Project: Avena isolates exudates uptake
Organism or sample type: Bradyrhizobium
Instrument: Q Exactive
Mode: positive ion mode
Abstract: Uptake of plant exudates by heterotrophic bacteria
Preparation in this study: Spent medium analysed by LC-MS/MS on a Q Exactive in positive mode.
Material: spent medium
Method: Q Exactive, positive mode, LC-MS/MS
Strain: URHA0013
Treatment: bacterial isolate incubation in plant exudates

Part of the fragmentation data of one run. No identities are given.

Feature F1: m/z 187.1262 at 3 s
mass: 83.0864, 88.0224, 104.9929, 105.0485, 187.1271
intensity: 15, 100, 4, 3, 93

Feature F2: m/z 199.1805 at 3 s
mass: 69.0709, 71.0500, 74.0974, 83.0863, 100.0766, 111.1173, 199.1814
intensity: 15, 2, 100, 2, 27, 18, 72

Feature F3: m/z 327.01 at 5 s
mass: 98.9850, 174.9929, 212.8448, 251.0001, 264.9758, 310.7368
intensity: 100, 36, 4, 18, 3, 4

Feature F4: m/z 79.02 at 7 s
mass: 61.0118, 62.0195, 62.9910, 63.9988, 79.0222
intensity: 25, 3, 3, 76, 100

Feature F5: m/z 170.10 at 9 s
mass: 72.0455, 83.0864, 89.0719, 93.0583, 170.0971
intensity: 44, 4, 93, 4, 100

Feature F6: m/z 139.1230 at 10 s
mass: 55.0554, 83.0866, 98.9851, 109.9670, 139.1233
intensity: 5, 41, 7, 5, 100

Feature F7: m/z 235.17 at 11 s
mass: 112.0740, 144.9928, 235.1699
intensity: 7, 28, 100

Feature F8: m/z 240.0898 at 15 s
mass: 69.9767, 73.0293, 89.0602, 168.0692, 240.0907
intensity: 3, 45, 4, 14, 100

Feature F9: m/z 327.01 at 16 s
mass: 89.0036, 98.9849, 126.9468, 128.9733, 163.1191, 174.9926, 250.9995
intensity: 3, 100, 3, 3, 3, 45, 13

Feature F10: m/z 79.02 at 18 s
mass: 61.0117, 62.0195, 62.9908, 63.9988, 79.0221
intensity: 24, 2, 2, 73, 100

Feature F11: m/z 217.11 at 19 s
mass: 111.0447, 155.0710, 161.8044, 173.0818, 217.1063
intensity: 18, 35, 4, 46, 100

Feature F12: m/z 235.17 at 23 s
mass: 144.9938, 179.1077, 235.1695
intensity: 32, 5, 100

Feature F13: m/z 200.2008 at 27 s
mass: 69.0708, 72.0453, 74.0974, 75.1006, 100.0764, 111.1172, 134.1389, 200.2014
intensity: 13, 2, 65, 3, 16, 12, 2, 100

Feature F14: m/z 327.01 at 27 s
mass: 54.8957, 58.0436, 98.9849, 174.9931, 240.1502, 251.0010
intensity: 3, 3, 100, 50, 3, 16

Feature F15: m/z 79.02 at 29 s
mass: 61.0118, 62.0196, 63.9988, 64.5980, 79.0222
intensity: 19, 3, 72, 2, 100

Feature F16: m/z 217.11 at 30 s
mass: 55.9564, 109.1490, 111.0448, 118.1262, 155.0707, 173.0814, 205.8450, 217.1064
intensity: 5, 5, 20, 5, 37, 21, 6, 100

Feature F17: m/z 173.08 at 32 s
mass: 89.0721, 111.0450, 173.0794
intensity: 10, 6, 100

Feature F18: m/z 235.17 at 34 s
mass: 112.0739, 144.9936, 179.1075, 232.9757, 235.1698
intensity: 5, 24, 6, 5, 100

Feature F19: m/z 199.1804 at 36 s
mass: 69.0708, 72.0454, 74.0974, 100.0764, 111.1175, 117.1034, 175.9858, 199.1812
intensity: 17, 3, 100, 27, 21, 2, 3, 70

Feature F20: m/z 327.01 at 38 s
mass: 61.9075, 98.9849, 101.9033, 139.1114, 174.9927, 219.8056, 251.0008
intensity: 2, 100, 3, 3, 48, 3, 15

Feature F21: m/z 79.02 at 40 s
mass: 56.8550, 61.0117, 62.0195, 63.9988, 66.0821, 79.0222
intensity: 1, 26, 6, 67, 2, 100

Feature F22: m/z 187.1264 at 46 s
mass: 83.0866, 88.0224, 104.9930, 105.0491, 187.1269
intensity: 16, 100, 3, 3, 76

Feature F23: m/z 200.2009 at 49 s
mass: 69.0708, 69.9744, 70.0459, 72.0452, 74.0974, 83.9030, 100.0764, 111.1175, 117.1032, 200.2015
intensity: 12, 2, 2, 2, 57, 2, 19, 12, 3, 100

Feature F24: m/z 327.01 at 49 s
mass: 54.9655, 98.9850, 174.9929, 210.9089, 251.0019
intensity: 2, 100, 34, 3, 12

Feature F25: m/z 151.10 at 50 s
mass: 58.0663, 59.0741, 74.0825, 89.0605, 144.0226
intensity: 37, 42, 20, 100, 20

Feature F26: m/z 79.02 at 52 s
mass: 61.0117, 62.0196, 62.9912, 63.9988, 79.0222
intensity: 22, 6, 2, 76, 100

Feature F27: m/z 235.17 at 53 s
mass: 112.0739, 138.1200, 144.9935, 235.1698
intensity: 6, 4, 23, 100

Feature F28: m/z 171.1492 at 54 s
mass: 55.0553, 72.0454, 83.0866, 89.0718, 171.1498
intensity: 1, 26, 7, 57, 100

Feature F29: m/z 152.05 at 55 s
mass: 58.0662, 59.0740, 89.0607, 118.9783, 152.0479
intensity: 22, 27, 6, 4, 100

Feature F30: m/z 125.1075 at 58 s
mass: 111.0212, 125.1080
intensity: 56, 100

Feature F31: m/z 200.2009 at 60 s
mass: 54.0850, 69.0708, 74.0974, 75.1005, 100.0768, 111.1173, 114.0557, 200.2014
intensity: 2, 13, 66, 2, 18, 10, 2, 100

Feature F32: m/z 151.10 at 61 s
mass: 58.0663, 59.0739, 72.9463, 89.0607, 133.9376
intensity: 62, 71, 14, 100, 17

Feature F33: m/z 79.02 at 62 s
mass: 61.0117, 62.0195, 63.9988, 79.0222
intensity: 23, 7, 78, 100

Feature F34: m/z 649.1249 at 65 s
mass: 101.1266, 121.9813, 189.9144, 269.0104, 279.9897, 354.0291, 372.0397, 373.0428, 414.1994, 530.0869, 649.1210
intensity: 3, 3, 3, 7, 31, 14, 100, 6, 4, 5, 19

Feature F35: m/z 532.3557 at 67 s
mass: 57.0712, 217.0585, 319.1100, 375.1736, 376.1776, 418.7096, 431.2363, 432.2397, 487.3003, 532.3574
intensity: 2, 3, 11, 43, 3, 3, 23, 5, 20, 100

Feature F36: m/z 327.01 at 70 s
mass: 98.9850, 174.9929, 251.0003
intensity: 100, 47, 14

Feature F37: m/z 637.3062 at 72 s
mass: 57.0710, 83.0503, 133.1018, 147.1176, 239.0485, 337.0244, 393.0874, 394.0942, 469.1197, 525.1824, 526.1870, 581.2449, 582.2476, 637.3067
intensity: 17, 7, 2, 11, 8, 32, 30, 3, 17, 45, 8, 100, 15, 89

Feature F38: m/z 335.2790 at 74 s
mass: 57.0710, 71.0865, 73.0658, 83.0864, 85.1021, 86.1052, 89.0606, 90.0636, 99.1176, 107.0710, 133.0865, 141.1645, 151.0971, 177.1128, 195.1234, 196.1267, 229.2166, 335.2803
intensity: 31, 49, 2, 6, 51, 2, 100, 2, 5, 8, 51, 4, 8, 13, 72, 4, 3, 43

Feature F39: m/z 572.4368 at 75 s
mass: 57.0710, 71.0866, 73.0658, 83.0865, 85.1021, 87.0450, 89.0606, 99.1177, 117.0917, 133.0865, 141.1642, 177.1128, 221.1389, 229.2170, 273.2432, 415.2550, 555.4130, 572.4390
intensity: 27, 36, 7, 9, 41, 6, 100, 6, 6, 63, 7, 20, 4, 5, 4, 4, 6, 19

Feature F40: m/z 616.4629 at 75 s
mass: 57.0710, 71.0866, 73.0658, 83.0865, 85.1021, 87.0449, 89.0606, 99.1176, 117.0918, 131.0709, 133.0865, 141.1643, 177.1128, 221.1388, 229.2173, 273.2430, 599.4380, 616.4652
intensity: 24, 36, 8, 8, 40, 7, 100, 7, 9, 4, 67, 8, 23, 6, 6, 6, 9, 36

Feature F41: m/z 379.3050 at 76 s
mass: 57.0710, 71.0866, 73.0658, 83.0865, 85.1021, 89.0606, 99.1176, 133.0865, 134.0898, 141.1643, 151.0968, 177.1128, 195.1235, 229.2172, 239.1497, 240.1527, 273.2441, 379.3067
intensity: 30, 42, 3, 8, 46, 100, 5, 76, 3, 6, 6, 15, 5, 6, 43, 3, 3, 49

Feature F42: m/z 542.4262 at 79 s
mass: 57.0710, 71.0866, 83.0865, 85.1021, 87.0450, 89.0606, 97.1019, 99.1177, 103.0398, 117.0917, 133.0865, 155.1435, 177.1129, 199.1699, 221.1391, 371.2294, 525.4040, 542.4332
intensity: 37, 30, 10, 47, 8, 100, 7, 9, 11, 9, 77, 9, 23, 30, 6, 8, 24, 56

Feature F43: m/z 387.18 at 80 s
mass: 83.0501, 101.0604, 105.0707, 106.0740, 175.0161, 231.0791, 275.0692, 331.1316, 332.1351
intensity: 4, 3, 100, 4, 9, 3, 5, 61, 6

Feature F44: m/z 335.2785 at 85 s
mass: 57.0710, 71.0865, 83.0864, 85.1021, 89.0606, 90.0638, 99.1178, 107.0709, 133.0864, 134.0900, 141.1642, 151.0968, 177.1126, 195.1233, 196.1261, 229.2169, 335.2800
intensity: 31, 52, 7, 52, 100, 2, 6, 6, 53, 2, 4, 8, 15, 71, 4, 3, 45

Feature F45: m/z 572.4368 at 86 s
mass: 57.0710, 71.0865, 73.0658, 83.0864, 85.1021, 87.0450, 89.0605, 99.1174, 117.0916, 133.0864, 141.1643, 177.1126, 185.1907, 221.1396, 229.2175, 273.2439, 555.4105, 572.4381
intensity: 28, 38, 8, 9, 41, 6, 100, 6, 8, 66, 7, 23, 3, 5, 5, 5, 6, 22

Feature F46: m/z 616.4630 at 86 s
mass: 57.0710, 71.0866, 73.0658, 83.0865, 85.1021, 87.0450, 89.0606, 99.1177, 117.0916, 131.0706, 133.0865, 141.1644, 177.1127, 221.1394, 229.2172, 273.2432, 599.4377, 616.4649
intensity: 25, 39, 9, 9, 40, 9, 100, 5, 10, 3, 72, 8, 26, 6, 6, 7, 10, 48

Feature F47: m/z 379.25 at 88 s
mass: 57.0710, 71.0865, 73.0294, 80.0553, 85.1021, 87.0450, 89.0606, 102.0681, 124.0813, 133.0864, 155.0994, 177.1126, 199.1259, 221.1389, 239.1497, 243.1527, 362.2229, 362.7243
intensity: 12, 18, 4, 6, 20, 4, 100, 8, 5, 79, 6, 30, 7, 10, 24, 4, 21, 8

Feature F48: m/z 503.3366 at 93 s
mass: 89.0606, 107.0862, 119.0863, 133.0865, 177.1127, 185.1332, 187.1485, 191.1438, 201.1643, 203.1436, 219.1751, 231.1387, 247.1700, 305.2116, 449.3064, 467.3175, 485.3286, 503.3409
intensity: 100, 16, 18, 68, 20, 17, 16, 48, 22, 34, 25, 27, 19, 25, 45, 99, 54, 90

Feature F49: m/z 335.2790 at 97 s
mass: 57.0710, 71.0865, 83.0865, 85.1021, 89.0606, 99.1177, 107.0710, 133.0864, 141.1644, 151.0972, 177.1126, 195.1234, 196.1268, 229.2168, 335.2798
intensity: 33, 53, 8, 57, 100, 6, 7, 57, 4, 7, 15, 79, 3, 3, 48

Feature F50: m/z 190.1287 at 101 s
mass: 87.0451, 103.0396, 128.0887, 128.1078, 129.1052, 149.0239, 172.1059, 172.1337, 190.1293
intensity: 3, 2, 5, 2, 100, 11, 2, 9, 9

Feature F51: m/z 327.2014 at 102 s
mass: 89.0606, 90.0639, 98.9850, 133.0864, 134.0901, 174.9929, 177.1127, 221.1399, 239.1499, 251.0003, 283.1754, 327.2030
intensity: 100, 3, 19, 78, 3, 8, 21, 3, 3, 3, 5, 26

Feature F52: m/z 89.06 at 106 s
mass: 70.0662, 71.0695, 72.0454, 72.0817, 89.0609
intensity: 100, 5, 76, 18, 15

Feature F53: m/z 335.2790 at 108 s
mass: 57.0710, 71.0865, 83.0866, 85.1021, 89.0606, 99.1175, 107.0708, 133.0865, 141.1643, 151.0971, 177.1126, 195.1235, 196.1268, 229.2168, 335.2799
intensity: 33, 47, 7, 54, 100, 5, 7, 55, 4, 9, 15, 70, 3, 4, 48

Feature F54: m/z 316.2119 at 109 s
mass: 62.0611, 81.0707, 102.0920, 103.0952, 115.0396, 123.1173, 128.1074, 184.1699, 316.2126
intensity: 5, 2, 78, 2, 2, 15, 3, 2, 100

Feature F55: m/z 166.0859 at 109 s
mass: 148.0761, 149.0238, 149.0796, 166.0867
intensity: 100, 13, 5, 37

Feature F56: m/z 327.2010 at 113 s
mass: 87.0450, 89.0606, 90.0640, 98.9849, 133.0865, 134.0898, 174.9927, 177.1128, 221.1402, 239.1508, 251.0022, 283.1761
intensity: 3, 100, 3, 15, 84, 3, 5, 21, 3, 3, 2, 4

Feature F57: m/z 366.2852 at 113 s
mass: 57.0710, 59.0502, 71.0865, 77.0606, 83.0864, 85.1021, 87.0449, 89.0605, 103.0396, 103.0760, 147.1019, 163.0969, 165.1127, 191.0919, 209.1026, 229.2169, 349.2592, 350.2627
intensity: 27, 28, 46, 13, 12, 50, 27, 15, 67, 20, 36, 93, 18, 34, 100, 14, 95, 15

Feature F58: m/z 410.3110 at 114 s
mass: 57.0710, 59.0502, 71.0865, 83.0864, 85.1020, 87.0449, 89.0605, 103.0397, 103.0761, 121.0865, 131.0709, 133.0864, 147.0656, 207.1232, 235.1185, 253.1288, 393.2855, 410.3119
intensity: 26, 21, 43, 10, 47, 11, 24, 100, 74, 21, 11, 25, 14, 28, 17, 39, 81, 25

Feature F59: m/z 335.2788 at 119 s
mass: 57.0710, 71.0865, 83.0865, 85.1021, 87.0449, 89.0605, 103.0398, 107.0710, 133.0864, 137.1328, 151.0971, 155.1436, 165.0760, 177.1126, 195.1233, 196.1269, 319.2120, 335.2805
intensity: 34, 47, 8, 52, 9, 100, 9, 8, 53, 5, 9, 20, 6, 13, 67, 6, 9, 48

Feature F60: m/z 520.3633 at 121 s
mass: 89.0606, 133.0865, 177.1130, 187.1491, 191.1434, 203.1433, 219.1751, 231.1382, 235.1693, 305.2116, 437.3061, 449.3054, 467.3171, 468.3189, 485.3274, 503.3401, 504.3415, 520.3685
intensity: 46, 43, 16, 9, 38, 23, 18, 21, 8, 22, 16, 38, 100, 18, 52, 74, 15, 86

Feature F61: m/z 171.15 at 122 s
mass: 55.0552, 59.0503, 69.0707, 70.0661, 72.0454, 81.0708, 83.0864, 89.0718, 96.0818, 97.0893, 112.0764, 113.0843, 114.0920, 125.0968, 130.0867, 136.1121, 154.1231, 171.1497
intensity: 2, 2, 2, 7, 27, 2, 8, 56, 7, 2, 2, 8, 47, 4, 2, 2, 30, 100

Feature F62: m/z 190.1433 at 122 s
mass: 114.0919, 129.1049, 149.0238, 150.0271, 172.1337, 173.1362, 190.1443
intensity: 3, 11, 100, 6, 61, 3, 11

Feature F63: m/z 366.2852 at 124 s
mass: 57.0710, 59.0502, 71.0865, 83.0865, 85.1020, 87.0447, 89.0606, 103.0398, 103.0757, 141.1275, 147.1020, 163.0974, 165.1124, 191.0918, 209.1027, 349.2602, 349.2986, 350.2620
intensity: 22, 32, 48, 22, 56, 54, 33, 76, 8, 10, 34, 83, 13, 33, 97, 100, 11, 9

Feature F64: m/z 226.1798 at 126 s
mass: 57.0709, 67.0552, 71.0866, 81.0707, 83.0865, 93.0708, 95.0862, 97.1020, 107.0860, 121.1018, 163.1489, 169.0872, 173.1333, 180.1751, 181.1592, 190.1604, 198.1855, 226.1807
intensity: 3, 4, 4, 10, 10, 4, 13, 9, 4, 4, 20, 3, 5, 39, 12, 4, 11, 100

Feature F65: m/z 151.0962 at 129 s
mass: 59.0739, 89.0605, 107.0707, 134.0605, 151.0975
intensity: 2, 100, 2, 42, 3

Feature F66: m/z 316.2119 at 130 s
mass: 62.0611, 102.0921, 123.1174, 128.1075, 316.2127
intensity: 5, 76, 15, 2, 100

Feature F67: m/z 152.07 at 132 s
mass: 89.0606, 90.0639, 134.0605, 135.0640, 152.0711
intensity: 45, 6, 100, 4, 13

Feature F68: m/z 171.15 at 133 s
mass: 55.0553, 72.0454, 83.0864, 89.0718, 96.0814, 113.0841, 114.0921, 125.0965, 130.0867, 154.1229, 171.1497
intensity: 1, 29, 7, 61, 1, 2, 10, 2, 1, 6, 100

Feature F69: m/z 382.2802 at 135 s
mass: 57.0710, 69.0708, 71.0110, 77.0612, 81.0710, 83.0864, 87.0452, 89.0606, 97.1020, 103.0398, 107.0705, 133.0860, 134.9982, 163.0968, 191.0923, 209.1024, 347.2435, 365.2545
intensity: 5, 8, 3, 3, 7, 38, 7, 8, 8, 70, 4, 5, 3, 36, 25, 100, 43, 22

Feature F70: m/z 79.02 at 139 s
mass: 61.0117, 62.0196, 62.9910, 63.9988, 79.0221
intensity: 23, 6, 3, 74, 100

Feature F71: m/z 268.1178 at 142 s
mass: 60.0454, 72.0453, 74.8890, 88.0401, 95.0489, 98.9845, 101.0714, 104.9930, 119.0497, 130.0507, 151.0758, 160.9006, 166.0864, 179.0705, 186.8506, 205.0876, 250.1083, 268.1188
intensity: 2, 7, 1, 4, 1, 1, 1, 2, 6, 2, 10, 1, 1, 6, 1, 1, 2, 100

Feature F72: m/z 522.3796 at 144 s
mass: 133.1014, 147.1173, 159.1173, 175.1488, 187.1488, 205.1592, 223.1696, 231.1384, 307.2270, 393.2787, 433.3115, 451.3250, 469.3331, 470.3327, 487.3451, 505.3546, 506.3559, 522.3820
intensity: 8, 7, 7, 9, 12, 32, 30, 12, 19, 8, 8, 42, 100, 18, 58, 86, 9, 66

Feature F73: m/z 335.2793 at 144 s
mass: 57.0710, 71.0866, 73.0661, 85.1021, 89.0605, 99.1177, 105.0298, 107.0710, 133.0866, 151.0972, 172.8449, 177.1136, 195.1237, 335.2800
intensity: 45, 58, 5, 67, 100, 5, 5, 8, 50, 6, 6, 6, 72, 45

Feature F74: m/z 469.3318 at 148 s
mass: 147.1175, 175.1128, 175.1497, 185.1331, 187.1494, 189.1275, 191.1436, 199.1503, 203.1438, 205.1601, 215.1444, 217.1606, 233.1544, 421.3127, 439.3223, 451.3224, 452.3268, 469.3332
intensity: 4, 4, 8, 4, 5, 4, 32, 3, 9, 9, 11, 3, 20, 4, 8, 21, 8, 100
